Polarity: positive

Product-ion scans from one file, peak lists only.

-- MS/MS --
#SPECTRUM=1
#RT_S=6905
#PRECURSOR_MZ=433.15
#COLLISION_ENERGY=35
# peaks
(174.96, 109)
(208.95, 205)
(209.87, 122)
(210.86, 108)
(231.02, 68)
(275.20, 88)
(284.32, 68)
(292.79, 99)
(307.11, 109)
(315.81, 95)
(318.92, 194)
(321.08, 1000)
(322.84, 841)
(330.03, 110)
(343.48, 130)
(344.36, 84)
(353.28, 80)
(358.85, 302)
(360.58, 88)
(362.58, 171)
(365.29, 187)
(373.48, 131)
(376.71, 101)
(388.46, 70)
(390.01, 203)
(392.03, 121)
(395.00, 65)
(399.00, 87)
(405.10, 248)
(406.90, 219)
(407.73, 78)
(409.75, 109)
(414.71, 447)
(415.43, 410)
(422.87, 86)
(432.91, 359)

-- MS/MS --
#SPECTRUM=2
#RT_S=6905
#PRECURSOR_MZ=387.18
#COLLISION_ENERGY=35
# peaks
(331.17, 1000)

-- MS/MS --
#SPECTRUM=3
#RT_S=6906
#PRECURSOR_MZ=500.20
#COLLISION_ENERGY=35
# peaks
(200.97, 23)
(283.09, 26)
(284.23, 20)
(295.06, 527)
(305.20, 23)
(309.16, 21)
(312.54, 84)
(318.97, 26)
(320.15, 51)
(344.00, 26)
(354.33, 25)
(371.34, 54)
(373.11, 24)
(387.22, 44)
(413.96, 32)
(436.24, 26)
(439.96, 114)
(444.35, 21)
(457.98, 85)
(458.99, 41)
(476.89, 21)
(481.99, 177)
(483.30, 1000)
(491.29, 28)

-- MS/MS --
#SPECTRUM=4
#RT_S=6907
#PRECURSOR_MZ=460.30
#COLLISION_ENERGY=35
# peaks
(277.11, 58)
(281.06, 28)
(295.04, 102)
(298.16, 28)
(310.40, 34)
(333.39, 36)
(334.37, 25)
(335.28, 30)
(337.88, 60)
(345.30, 42)
(347.73, 35)
(365.74, 53)
(369.85, 41)
(373.20, 23)
(388.04, 23)
(393.14, 23)
(397.16, 28)
(397.98, 22)
(400.01, 49)
(400.72, 25)
(403.92, 28)
(414.67, 69)
(415.37, 1000)
(416.14, 32)
(416.86, 75)
(419.17, 32)
(432.09, 32)
(436.73, 47)
(442.09, 233)
(443.08, 36)
(448.33, 50)
(450.75, 53)
(451.68, 37)
(454.15, 21)

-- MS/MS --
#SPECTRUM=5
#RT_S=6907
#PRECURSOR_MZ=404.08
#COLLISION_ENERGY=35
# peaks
(244.53, 65)
(247.16, 70)
(270.21, 93)
(285.26, 88)
(313.98, 63)
(315.00, 79)
(316.02, 69)
(327.17, 68)
(330.89, 65)
(332.06, 102)
(333.07, 107)
(337.26, 64)
(339.33, 65)
(343.26, 155)
(344.35, 75)
(347.20, 159)
(348.05, 64)
(348.85, 63)
(350.98, 109)
(355.93, 78)
(358.83, 136)
(360.01, 196)
(361.13, 64)
(362.51, 114)
(375.68, 218)
(380.76, 189)
(385.43, 1000)
(386.32, 280)
(387.23, 124)
(388.15, 109)
(390.48, 102)
(392.19, 224)
(395.33, 171)
(397.70, 78)
(402.31, 123)
(403.91, 536)

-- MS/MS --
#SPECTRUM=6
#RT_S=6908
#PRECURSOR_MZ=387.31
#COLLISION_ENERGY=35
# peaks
(331.10, 1000)

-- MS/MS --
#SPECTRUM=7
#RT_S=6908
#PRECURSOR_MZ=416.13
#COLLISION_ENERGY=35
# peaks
(118.88, 1000)
(120.01, 30)
(126.75, 100)
(132.92, 174)
(144.79, 23)
(150.92, 38)
(217.09, 24)
(247.09, 64)
(251.24, 31)
(259.15, 56)
(277.00, 179)
(279.15, 54)
(295.21, 404)
(344.62, 22)
(397.24, 41)
(398.11, 21)

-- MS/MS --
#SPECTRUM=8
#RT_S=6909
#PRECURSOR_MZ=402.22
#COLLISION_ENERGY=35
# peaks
(259.85, 159)
(268.05, 228)
(274.02, 225)
(282.18, 166)
(285.91, 136)
(293.55, 176)
(296.20, 123)
(312.86, 213)
(317.60, 217)
(328.02, 203)
(331.72, 125)
(333.99, 294)
(334.66, 192)
(337.27, 175)
(338.14, 203)
(340.20, 152)
(340.91, 139)
(342.05, 388)
(343.23, 218)
(344.27, 172)
(345.33, 282)
(346.28, 132)
(356.97, 194)
(357.97, 125)
(359.95, 249)
(361.16, 217)
(377.88, 224)
(379.03, 502)
(383.16, 285)
(384.21, 1000)
(385.32, 162)
(387.28, 385)
(389.80, 235)
(392.65, 330)
(393.58, 126)
(401.88, 586)

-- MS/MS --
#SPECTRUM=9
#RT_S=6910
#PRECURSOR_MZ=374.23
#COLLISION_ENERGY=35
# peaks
(187.00, 129)
(189.09, 122)
(220.02, 241)
(243.61, 205)
(246.01, 143)
(247.09, 360)
(249.96, 224)
(258.05, 732)
(284.93, 274)
(298.27, 159)
(299.68, 334)
(300.41, 186)
(301.87, 227)
(309.03, 136)
(310.09, 329)
(313.44, 267)
(317.53, 137)
(319.00, 177)
(327.65, 161)
(329.13, 264)
(329.92, 643)
(331.00, 360)
(332.18, 649)
(333.23, 286)
(346.13, 124)
(350.65, 636)
(354.12, 180)
(355.26, 145)
(356.22, 1000)
(356.98, 331)
(358.21, 219)
(362.49, 204)
(364.82, 360)
(367.31, 301)
(368.63, 179)
(374.59, 518)

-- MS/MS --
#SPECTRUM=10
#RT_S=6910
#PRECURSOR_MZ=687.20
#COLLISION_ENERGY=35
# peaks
(269.13, 80)
(340.92, 168)
(342.01, 208)
(343.12, 154)
(355.10, 161)
(357.38, 173)
(358.55, 336)
(359.16, 132)
(359.84, 194)
(360.82, 313)
(429.20, 572)
(430.25, 364)
(431.22, 1000)
(432.12, 192)
(473.36, 75)
(494.35, 94)
(551.94, 114)
(558.15, 84)
(561.07, 119)
(599.91, 99)
(611.38, 130)
(613.49, 190)
(614.49, 132)
(621.28, 86)
(622.54, 78)
(625.09, 80)
(626.89, 119)
(642.38, 161)
(644.77, 141)
(659.13, 67)
(666.82, 153)
(669.47, 407)
(671.27, 154)
(672.78, 312)
(673.58, 159)
(674.89, 157)

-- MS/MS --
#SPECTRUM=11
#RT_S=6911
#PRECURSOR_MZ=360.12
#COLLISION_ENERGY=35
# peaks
(208.87, 123)
(226.18, 143)
(233.95, 829)
(244.09, 242)
(256.18, 123)
(266.20, 151)
(268.48, 105)
(272.09, 186)
(282.27, 118)
(284.22, 426)
(286.11, 166)
(287.00, 289)
(287.95, 469)
(289.94, 214)
(296.15, 276)
(298.43, 129)
(299.82, 132)
(300.68, 296)
(302.19, 323)
(303.06, 235)
(305.35, 182)
(314.12, 150)
(316.07, 1000)
(317.05, 179)
(318.44, 224)
(319.59, 108)
(331.86, 455)
(336.79, 184)
(341.48, 596)
(342.28, 667)
(345.32, 133)
(347.86, 344)
(352.19, 182)
(355.86, 123)
(357.35, 120)
(360.30, 182)

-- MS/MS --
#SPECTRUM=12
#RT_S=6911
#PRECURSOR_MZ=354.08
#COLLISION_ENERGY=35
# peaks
(182.81, 141)
(241.10, 122)
(241.70, 146)
(261.68, 115)
(263.88, 221)
(265.93, 195)
(279.27, 196)
(280.02, 205)
(283.53, 237)
(284.24, 136)
(289.12, 145)
(290.20, 135)
(293.98, 218)
(295.43, 170)
(297.28, 165)
(309.77, 344)
(310.88, 594)
(312.54, 412)
(313.17, 479)
(314.09, 228)
(316.34, 134)
(325.96, 372)
(326.94, 273)
(327.90, 235)
(328.68, 172)
(329.95, 222)
(330.89, 552)
(335.09, 463)
(336.18, 1000)
(337.45, 234)
(338.11, 660)
(339.41, 254)
(340.09, 130)
(343.25, 168)
(344.70, 902)
(348.33, 230)

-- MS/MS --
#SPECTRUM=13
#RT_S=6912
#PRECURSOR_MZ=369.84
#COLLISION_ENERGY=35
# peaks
(118.83, 153)
(181.07, 177)
(198.85, 204)
(214.99, 250)
(227.19, 197)
(229.07, 130)
(233.16, 256)
(247.23, 141)
(249.35, 217)
(254.30, 135)
(259.02, 136)
(282.07, 164)
(295.04, 248)
(296.79, 168)
(297.70, 139)
(298.52, 130)
(303.35, 157)
(305.04, 194)
(308.12, 161)
(309.12, 345)
(310.26, 298)
(313.09, 135)
(324.20, 178)
(326.11, 301)
(327.05, 871)
(327.97, 461)
(331.59, 139)
(341.02, 164)
(346.02, 200)
(351.17, 1000)
(352.27, 440)
(353.03, 504)
(354.03, 351)
(360.17, 151)
(363.71, 136)
(369.85, 222)

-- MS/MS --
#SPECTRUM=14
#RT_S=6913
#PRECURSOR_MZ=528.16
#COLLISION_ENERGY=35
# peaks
(259.99, 52)
(307.82, 74)
(323.06, 40)
(324.14, 66)
(334.06, 75)
(361.96, 73)
(364.23, 46)
(366.02, 60)
(371.44, 42)
(382.09, 101)
(383.98, 130)
(386.47, 43)
(394.01, 629)
(400.05, 43)
(407.99, 42)
(410.02, 57)
(419.30, 50)
(424.08, 50)
(453.34, 47)
(455.65, 55)
(461.22, 41)
(463.25, 51)
(464.24, 47)
(467.00, 54)
(468.24, 1000)
(471.04, 69)
(483.31, 110)
(485.91, 45)
(499.73, 61)
(504.36, 48)
(509.28, 98)
(510.23, 116)
(511.11, 56)
(512.70, 64)
(515.88, 95)
(518.86, 42)

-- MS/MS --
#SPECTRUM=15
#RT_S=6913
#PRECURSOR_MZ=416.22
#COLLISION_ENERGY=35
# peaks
(118.87, 1000)
(119.98, 61)
(126.84, 93)
(132.98, 169)
(144.84, 35)
(150.98, 44)
(247.11, 70)
(251.21, 30)
(259.09, 37)
(277.00, 136)
(279.09, 73)
(295.09, 398)
(296.22, 26)
(345.76, 23)
(371.93, 24)
(397.26, 36)
(398.28, 32)

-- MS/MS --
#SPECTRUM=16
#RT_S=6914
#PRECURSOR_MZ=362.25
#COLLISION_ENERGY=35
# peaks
(200.07, 83)
(226.39, 68)
(235.02, 88)
(236.17, 88)
(242.26, 86)
(258.21, 102)
(263.88, 72)
(269.88, 86)
(272.04, 148)
(285.92, 234)
(287.96, 371)
(288.93, 210)
(289.84, 177)
(291.02, 176)
(301.04, 77)
(302.14, 106)
(303.86, 268)
(305.37, 116)
(316.65, 115)
(317.85, 1000)
(318.86, 486)
(319.98, 651)
(320.89, 230)
(321.51, 90)
(333.97, 116)
(335.82, 348)
(336.64, 98)
(338.89, 552)
(344.06, 999)
(345.15, 246)
(349.89, 184)
(350.94, 152)
(352.78, 246)
(356.46, 84)
(359.41, 186)
(361.87, 272)

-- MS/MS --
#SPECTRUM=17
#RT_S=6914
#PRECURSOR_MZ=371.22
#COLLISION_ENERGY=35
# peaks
(147.07, 127)
(209.24, 100)
(213.15, 128)
(226.92, 147)
(253.33, 164)
(267.04, 206)
(280.04, 99)
(281.04, 93)
(283.28, 144)
(295.30, 108)
(297.00, 306)
(300.75, 81)
(306.30, 124)
(311.44, 118)
(314.57, 172)
(315.18, 449)
(316.14, 158)
(325.12, 84)
(327.08, 123)
(327.91, 124)
(329.12, 198)
(332.57, 324)
(342.92, 111)
(344.20, 122)
(347.76, 590)
(351.97, 106)
(353.15, 1000)
(354.26, 150)
(355.11, 591)
(356.76, 224)
(359.10, 246)
(359.89, 133)
(365.26, 77)
(365.86, 163)
(368.76, 105)
(370.92, 798)

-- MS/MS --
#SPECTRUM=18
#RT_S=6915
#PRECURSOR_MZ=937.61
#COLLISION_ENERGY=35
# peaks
(428.83, 26)
(538.47, 21)
(625.14, 35)
(680.16, 63)
(691.26, 36)
(711.32, 22)
(714.96, 31)
(758.70, 27)
(768.99, 57)
(772.61, 21)
(775.04, 35)
(779.08, 31)
(781.71, 32)
(782.45, 54)
(789.15, 48)
(803.35, 38)
(866.17, 63)
(868.40, 29)
(874.47, 25)
(919.62, 1000)
(920.61, 262)
(924.22, 83)
(925.46, 215)

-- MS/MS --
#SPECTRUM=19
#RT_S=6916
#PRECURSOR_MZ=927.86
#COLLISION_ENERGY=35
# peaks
(388.47, 119)
(553.23, 300)
(602.82, 360)
(610.15, 68)
(625.59, 199)
(637.66, 220)
(667.26, 184)
(711.53, 198)
(712.17, 110)
(755.81, 353)
(782.38, 284)
(804.47, 73)
(812.76, 558)
(826.90, 197)
(840.50, 275)
(845.56, 55)
(860.32, 813)
(862.66, 103)
(864.51, 264)
(865.51, 586)
(871.26, 1000)
(882.01, 209)
(909.01, 302)
(911.16, 313)
(912.42, 233)
(928.04, 151)

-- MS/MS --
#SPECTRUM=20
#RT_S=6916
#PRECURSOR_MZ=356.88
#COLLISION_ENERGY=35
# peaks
(169.14, 72)
(266.26, 62)
(267.07, 210)
(268.18, 518)
(269.07, 281)
(270.98, 86)
(272.92, 77)
(282.10, 64)
(284.89, 903)
(285.95, 1000)
(287.03, 497)
(291.15, 71)
(296.13, 418)
(296.99, 70)
(298.01, 82)
(298.98, 70)
(300.15, 115)
(301.03, 114)
(310.03, 126)
(312.19, 84)
(313.22, 111)
(314.92, 67)
(323.75, 64)
(328.28, 178)
(329.11, 127)
(329.96, 105)
(332.92, 91)
(334.00, 95)
(338.17, 557)
(339.12, 220)
(340.26, 108)
(341.14, 137)
(347.30, 83)
(353.48, 84)
(355.30, 80)
(356.86, 247)

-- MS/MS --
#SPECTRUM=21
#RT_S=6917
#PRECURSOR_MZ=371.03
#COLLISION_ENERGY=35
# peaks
(191.25, 105)
(227.03, 211)
(240.15, 107)
(244.21, 150)
(250.28, 119)
(254.18, 102)
(266.14, 120)
(277.05, 167)
(282.82, 143)
(294.77, 115)
(296.32, 224)
(297.10, 121)
(299.05, 151)
(300.49, 177)
(303.93, 141)
(310.28, 101)
(314.56, 316)
(315.33, 130)
(317.42, 126)
(327.03, 505)
(328.03, 271)
(328.98, 217)
(329.96, 292)
(332.94, 254)
(342.53, 289)
(344.82, 169)
(347.94, 382)
(350.39, 109)
(352.32, 1000)
(353.22, 676)
(354.05, 268)
(355.10, 666)
(356.22, 131)
(365.10, 271)
(366.00, 211)
(371.00, 533)

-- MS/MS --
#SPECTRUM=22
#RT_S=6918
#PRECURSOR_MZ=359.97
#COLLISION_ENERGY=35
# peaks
(187.91, 275)
(205.99, 153)
(225.94, 182)
(233.99, 374)
(244.01, 158)
(268.27, 113)
(269.92, 168)
(277.64, 129)
(280.17, 115)
(283.05, 114)
(285.39, 121)
(286.01, 167)
(287.25, 112)
(289.19, 125)
(296.11, 397)
(299.20, 211)
(300.55, 208)
(301.31, 158)
(302.50, 224)
(303.17, 314)
(314.93, 162)
(315.90, 501)
(316.94, 248)
(317.98, 241)
(321.39, 132)
(332.01, 130)
(336.12, 120)
(339.47, 113)
(341.25, 1000)
(342.13, 368)
(343.03, 108)
(345.33, 109)
(354.62, 190)
(356.99, 283)
(357.78, 248)
(360.17, 267)

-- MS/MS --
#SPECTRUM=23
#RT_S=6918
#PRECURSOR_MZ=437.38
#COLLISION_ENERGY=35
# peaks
(303.19, 1000)
(377.23, 33)

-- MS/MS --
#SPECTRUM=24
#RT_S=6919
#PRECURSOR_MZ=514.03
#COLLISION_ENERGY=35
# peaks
(199.96, 167)
(205.13, 106)
(205.98, 283)
(241.02, 117)
(247.94, 321)
(260.11, 147)
(262.05, 82)
(273.96, 391)
(278.11, 113)
(290.02, 109)
(297.22, 266)
(303.91, 241)
(322.14, 89)
(324.21, 107)
(332.23, 97)
(333.49, 101)
(334.12, 428)
(344.16, 182)
(347.40, 73)
(363.19, 129)
(379.32, 229)
(380.04, 1000)
(381.64, 113)
(386.88, 300)
(396.06, 72)
(400.33, 73)
(419.42, 151)
(420.38, 70)
(423.77, 175)
(438.15, 78)
(448.62, 80)
(453.23, 282)
(454.00, 111)
(468.18, 150)
(495.32, 138)
(496.35, 235)

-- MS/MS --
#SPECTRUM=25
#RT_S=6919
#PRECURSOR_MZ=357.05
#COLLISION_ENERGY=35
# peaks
(191.02, 62)
(203.14, 54)
(267.11, 78)
(268.48, 78)
(269.17, 281)
(270.97, 130)
(273.02, 67)
(278.25, 54)
(281.12, 59)
(285.02, 249)
(286.08, 77)
(287.04, 1000)
(289.01, 110)
(293.33, 152)
(295.64, 122)
(296.34, 400)
(297.26, 63)
(299.09, 84)
(300.64, 155)
(304.13, 53)
(313.06, 84)
(315.09, 54)
(315.91, 99)
(320.71, 72)
(329.13, 85)
(333.06, 61)
(333.78, 157)
(336.02, 85)
(336.77, 77)
(338.34, 262)
(339.05, 276)
(340.39, 80)
(345.16, 119)
(348.53, 109)
(351.74, 142)
(356.98, 459)

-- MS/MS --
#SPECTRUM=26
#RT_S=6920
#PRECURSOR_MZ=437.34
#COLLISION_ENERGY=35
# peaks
(303.10, 1000)

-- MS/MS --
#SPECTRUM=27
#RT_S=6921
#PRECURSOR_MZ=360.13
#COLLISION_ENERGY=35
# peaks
(130.06, 109)
(202.85, 105)
(205.73, 197)
(234.04, 342)
(238.24, 127)
(240.08, 189)
(243.89, 381)
(256.00, 167)
(269.82, 126)
(271.95, 141)
(284.19, 314)
(287.45, 150)
(290.02, 152)
(292.53, 123)
(296.06, 199)
(297.90, 125)
(300.21, 275)
(301.57, 355)
(314.03, 423)
(315.07, 181)
(316.09, 1000)
(316.87, 227)
(317.79, 181)
(318.92, 265)
(332.14, 196)
(333.90, 173)
(334.96, 126)
(335.82, 152)
(336.79, 274)
(337.70, 219)
(341.29, 638)
(342.18, 846)
(349.67, 117)
(357.37, 196)
(358.12, 123)
(359.89, 666)

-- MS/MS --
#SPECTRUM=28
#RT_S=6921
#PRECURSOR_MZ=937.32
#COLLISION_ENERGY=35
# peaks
(337.03, 35)
(379.49, 53)
(414.77, 36)
(416.32, 72)
(422.42, 57)
(625.99, 99)
(654.61, 32)
(679.55, 38)
(686.39, 93)
(696.72, 108)
(715.09, 121)
(750.47, 55)
(752.39, 146)
(756.85, 54)
(767.75, 39)
(778.64, 58)
(780.12, 189)
(785.99, 49)
(792.99, 101)
(808.12, 126)
(823.65, 48)
(852.24, 65)
(855.41, 89)
(858.54, 33)
(859.79, 32)
(861.00, 154)
(863.52, 42)
(867.74, 76)
(876.33, 76)
(877.89, 55)
(917.27, 160)
(919.19, 977)
(920.20, 104)
(921.82, 1000)
(923.74, 338)
(928.34, 51)

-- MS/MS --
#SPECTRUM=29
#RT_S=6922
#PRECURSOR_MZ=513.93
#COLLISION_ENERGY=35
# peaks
(199.95, 77)
(205.73, 344)
(248.04, 319)
(256.19, 78)
(260.10, 169)
(262.16, 100)
(274.03, 332)
(286.05, 102)
(289.96, 82)
(297.16, 340)
(304.15, 181)
(321.76, 70)
(333.94, 556)
(344.32, 114)
(347.87, 81)
(363.30, 124)
(375.73, 68)
(378.31, 99)
(379.08, 112)
(380.16, 1000)
(381.74, 114)
(386.89, 103)
(395.81, 84)
(419.26, 285)
(420.32, 67)
(423.95, 92)
(437.93, 106)
(453.20, 201)
(454.26, 71)
(468.20, 560)
(470.27, 91)
(485.04, 72)
(495.15, 273)
(496.16, 145)
(498.38, 85)
(504.57, 113)

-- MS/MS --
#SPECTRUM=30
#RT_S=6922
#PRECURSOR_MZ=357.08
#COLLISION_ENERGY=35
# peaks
(198.11, 62)
(201.98, 82)
(227.05, 66)
(244.88, 118)
(249.09, 70)
(267.07, 73)
(268.85, 509)
(278.22, 109)
(280.53, 109)
(282.45, 93)
(284.88, 381)
(286.05, 361)
(286.95, 1000)
(293.20, 141)
(294.36, 63)
(296.46, 420)
(297.35, 72)
(299.73, 197)
(300.68, 87)
(301.43, 87)
(302.50, 86)
(313.05, 122)
(314.17, 102)
(316.17, 68)
(328.13, 103)
(329.20, 238)
(330.70, 114)
(333.47, 51)
(338.41, 408)
(339.13, 358)
(344.81, 106)
(345.78, 310)
(347.74, 57)
(351.40, 175)
(354.35, 64)
(355.31, 102)
